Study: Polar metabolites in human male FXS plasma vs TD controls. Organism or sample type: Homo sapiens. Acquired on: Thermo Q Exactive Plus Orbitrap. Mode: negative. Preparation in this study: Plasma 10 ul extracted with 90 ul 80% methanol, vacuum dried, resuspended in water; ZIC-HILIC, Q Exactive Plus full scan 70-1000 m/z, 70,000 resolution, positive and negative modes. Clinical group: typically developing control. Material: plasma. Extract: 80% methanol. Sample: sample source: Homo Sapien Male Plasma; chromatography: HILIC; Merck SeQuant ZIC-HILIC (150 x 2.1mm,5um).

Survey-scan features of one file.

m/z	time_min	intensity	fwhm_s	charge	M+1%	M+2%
165.039	9.15	5.1e5	20	-	-	-
298.024	9.15	1.1e5	18	-	-	-
175.017	9.15	1.0e5	13	-	-	-
130.997	9.15	8.0e4	19	-	-	-
89.013	9.15	6.6e4	6	-	-	-
130.022	9.18	2.7e5	19	-	-	-
408.992	9.18	7.5e4	15	-	-	-
460.973	9.18	9.5e4	22	-	-	-
160.024	9.20	8.1e5	13	1	7	-
71.012	9.20	4.5e5	45	-	-	-
442.963	9.20	2.5e5	20	1	21	-
181.071	9.20	8.5e4	33	-	-	-
364.985	9.20	6.7e4	16	-	-	-
99.007	9.22	8.2e5	23	-	-	-
85.028	9.22	8.2e5	26	-	-	-
116.070	9.22	5.7e5	25	-	-	-
133.051	9.22	5.6e5	9	-	-	-
74.023	9.22	4.5e5	17	-	-	-
116.034	9.22	2.7e5	12	-	-	-
227.982	9.22	2.6e5	13	-	-	-
138.030	9.22	1.7e5	14	-	-	-
109.003	9.22	1.7e5	83	-	-	-
284.974	9.22	1.6e5	16	-	-	-
228.089	9.22	1.5e5	8	-	-	-
88.011	9.22	1.4e5	22	-	-	-
212.005	9.22	1.3e5	10	-	-	-
104.024	9.22	1.1e5	10	-	-	-
110.043	9.22	9.7e4	14	-	-	-
205.072	9.22	9.1e4	10	-	-	-
94.950	9.22	8.3e4	47	-	-	-
206.996	9.22	8.1e4	13	-	-	-
135.019	9.22	7.5e4	6	-	-	-
143.070	9.22	7.5e4	49	-	-	-
79.029	9.22	7.0e4	14	-	-	-
95.060	9.22	6.6e4	6	-	-	-
83.012	9.25	4.7e5	32	-	-	-
144.066	9.25	9.0e4	23	-	-	-
217.072	9.25	8.8e4	13	-	-	-
199.073	9.25	8.5e4	7	-	-	-
210.033	9.25	6.6e4	19	-	-	-
